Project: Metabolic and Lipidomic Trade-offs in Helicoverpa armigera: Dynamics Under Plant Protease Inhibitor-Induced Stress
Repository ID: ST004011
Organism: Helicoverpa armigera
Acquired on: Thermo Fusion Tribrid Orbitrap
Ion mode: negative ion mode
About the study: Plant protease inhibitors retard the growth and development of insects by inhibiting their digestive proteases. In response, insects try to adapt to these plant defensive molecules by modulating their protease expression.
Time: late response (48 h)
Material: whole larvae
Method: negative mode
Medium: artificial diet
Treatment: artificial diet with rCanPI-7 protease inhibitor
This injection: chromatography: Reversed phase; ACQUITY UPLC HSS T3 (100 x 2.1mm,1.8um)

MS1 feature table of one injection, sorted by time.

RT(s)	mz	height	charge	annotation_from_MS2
4	336.8588	2.2e5	-
4	326.8300	1.3e5	-
6	326.9033	1.7e5	-
7	394.8908	3.6e5	-
24	588.8979	1.2e5	-
26	452.9229	2.0e5	-
26	520.9103	1.5e5	-
27	384.9354	1.8e5	-
27	248.9605	1.2e5	-
29	316.9479	1.8e5	-
32	307.0675	2.5e5	-
34	391.1022	8.2e5	-
34	370.9754	7.3e5	-
34	330.0605	5.8e5	-
34	279.0396	4.1e5	-
34	377.0864	3.8e5	-
34	393.0993	2.7e5	-
34	563.1845	1.9e5	1
34	332.0574	1.8e5	-
34	269.0552	1.6e5	-
34	553.1557	1.4e5	-
34	379.0835	1.2e5	-
35	349.0708	1.1e7	1
35	441.0065	3.9e6	1
35	401.1311	1.7e6	1
35	376.0894	8.6e5	1
35	438.2007	5.1e5	1
35	294.0839	5.0e5	1
35	347.9968	4.7e5	-
35	387.1155	4.3e5	1
35	256.0600	3.8e5	-
35	267.0742	3.3e5	1
35	521.1529	3.2e5	1	C21H29O15-
35	362.7144	2.7e5	-
35	360.7141	2.7e5	-
35	355.1259	1.7e5	-
35	549.1689	1.5e5	1
35	511.1240	1.5e5	-
35	268.1046	1.5e5	-
35	341.1097	1.4e5	-
35	260.0782	1.3e5	-
35	332.0978	1.2e5	-
35	365.0651	1.2e5	-
37	427.0873	1.9e7	1
37	302.1018	6.6e5	1	Glycero-3-phosphocholine, C8H20NO6P [M+HCOO]-
37	443.0818	5.5e5	-
37	442.1368	5.0e5	1
37	308.0761	4.4e5	-
37	334.0766	4.3e5	-
37	357.0576	4.1e5	-
37	431.1201	3.9e5	1
37	293.0499	3.9e5	-
37	417.1053	2.8e5	-
37	499.1353	2.4e5	-
37	253.9999	2.2e5	-
37	316.0658	1.6e5	-
37	242.0805	1.4e5	-
37	243.0629	1.1e5	-
39	359.0999	3.9e7	1
39	329.0887	1.8e6	1
39	432.1522	1.4e6	1
39	459.1636	1.1e6	1
39	443.0612	6.7e5	1
39	264.0288	5.9e5	1
39	313.0939	5.8e5	1
39	527.0231	2.3e5	1
39	229.0239	2.3e5	-
39	318.1178	2.0e5	-
39	485.0932	1.9e5	-
39	396.9473	1.7e5	-
39	312.9856	1.7e5	-
39	461.1319	1.7e5	-
39	266.0889	1.4e5	-
39	413.0501	1.4e5	-
39	289.0687	1.1e5	-
39	325.1262	1.1e5	-
41	403.1258	4.1e6	1
41	418.1369	5.9e5	1
41	359.0899	4.1e5	1
41	436.1262	3.3e5	1
41	444.1889	3.0e5	-
41	296.8831	2.7e5	-
41	508.1844	2.1e5	-
41	478.1735	2.0e5	1
41	380.8447	1.7e5	-
41	299.0449	1.6e5	1
41	463.1263	1.5e5	1
41	385.1416	1.4e5	1
41	444.1525	1.3e5	1
41	447.1520	1.1e5	-
43	481.1368	2.4e5	1
43	433.1363	2.2e5	1
43	431.1569	1.3e5	-
43	284.1148	1.1e5	-
44	343.2134	3.9e5	1	C18H31O6-
44	393.1778	3.6e5	1
44	335.0781	3.0e5	1	C16H15O8-
44	598.2481	1.8e5	1
44	419.1209	1.3e5	1	C17H23O12-
44	491.2877	1.2e5	1	C24H43O10-
46	514.2858	2.6e6	1
46	468.1636	5.4e5	1
46	377.1826	1.7e5	1
46	445.1727	1.5e5	1
46	271.1558	1.4e5	1	C14H23O5-
46	449.1314	1.1e5	1	C18H25O13-
48	301.0726	6.9e6	1	C16H13O6-
48	273.1714	5.7e5	1	C14H25O5-
48	439.2825	3.7e5	1	C23H39N2O6-
48	508.2694	3.4e5	1
48	418.2821	1.2e5	1
50	393.2056	3.3e5	1	C18H34O7P-
50	403.2709	3.3e5	1	C21H39O7-
50	612.3173	2.7e5	1
50	347.2445	1.6e5	1
50	301.2016	1.5e5	1
52	345.2288	4.9e5	1	C18H33O6-
52	413.1956	2.8e5	1
52	594.3066	2.0e5	1
52	506.2537	1.4e5	1
52	267.0668	1.1e5	-
53	329.2341	1.3e7	1
53	327.2191	1.6e6	1	C18H31O5-
53	441.2979	1.6e6	1	C23H41N2O6-
53	325.2031	4.1e5	1	C18H29O5-
53	659.4761	1.9e5	1
55	464.3027	2.5e6	1
55	331.2480	1.9e6	1
55	498.2906	1.3e6	1
55	255.1607	4.9e5	1	C14H23O4-
55	397.2215	1.6e5	1
55	307.1920	1.3e5	1
55	473.2766	1.1e5	1
57	399.2871	1.8e5	1	C21H39N2O5-
57	449.2554	1.1e5	1
59	257.1763	1.3e6	1	C14H25O4-
59	475.2921	7.9e5	1	C24H43O9-
59	283.0617	2.6e5	1
59	375.1948	1.2e5	1
59	521.2978	1.2e5	1
59	400.2711	1.1e5	1
61	490.2584	5.0e5	1	C23H41NO8P-
61	452.3026	1.5e5	1
62	580.3268	1.0e6	1
62	578.3112	9.4e5	1
62	596.3217	6.2e5	1
62	492.2740	6.0e5	1
62	443.3133	3.5e5	1	C23H43N2O6-
62	421.2716	2.3e5	1	C23H37N2O5-
62	283.1919	1.8e5	1
62	447.2606	1.7e5	1
62	310.2113	1.2e5	-
64	377.2103	4.2e5	1	C18H34O6P-
64	471.0626	3.5e5	1
64	431.2655	3.2e5	1
64	534.2286	2.1e5	1
64	420.2512	1.6e5	1	C22H34N3O5-
66	425.3024	5.6e5	1	C23H41N2O5-
66	441.2499	2.7e5	1	C23H37O8-
66	393.2289	2.2e5	1
66	457.2813	1.7e5	1	C24H41O8-
66	550.3144	1.2e5	1
66	485.2764	1.2e5	1
68	395.2443	2.4e6	1
68	433.2810	5.2e5	1
68	285.2075	3.7e5	1
68	431.2211	3.1e5	1
68	259.1918	2.9e5	1	C14H27O4-
68	429.2498	1.3e5	1
70	293.1762	3.0e5	1	C17H25O4-
73	311.2236	5.5e6	1	C18H31O4-
73	448.3074	9.3e5	1
73	431.1845	6.6e5	1
73	327.2291	4.6e5	1	C17H31N2O4-
73	463.2708	4.1e5	1	C26H39O7-
73	379.2106	1.6e5	1
75	453.2864	9.5e5	1
75	407.2808	6.3e5	1
75	315.2537	1.6e5	1
77	423.2870	4.4e6	1	C23H39N2O5-
77	593.2744	4.4e6	1	LPI 18:3, C27H47O12P [M-H]-
77	617.2742	1.0e6	1	LPI 20:5, C29H47O12P [M-H]-
77	491.2746	1.6e5	-
78	265.1483	7.7e5	1
78	542.2533	4.2e5	1
78	459.2970	4.0e5	1
78	661.2620	1.3e5	1
78	510.2845	1.1e5	1	LPC 14:1, C22H44NO7P [M+HCOO]-
80	518.2532	2.1e6	1	C24H41NO9P-
80	625.4698	1.7e5	1
80	287.2231	1.6e5	1	C16H31O4-
80	661.2772	1.6e5	1
80	422.2323	1.1e5	-	LPE 14:1, C19H38NO7P [M-H]-
82	297.1533	8.4e5	1	C16H25O3S-
82	313.2494	1.3e5	-
84	313.2388	2.0e7	1	C18H33O4-
84	627.4853	9.2e5	1	C36H67O8-
84	309.2078	6.3e5	-	C18H29O4-
84	353.2449	3.5e5	1	C19H33N2O4-
84	649.4675	2.5e5	1	C36H66NaO8-
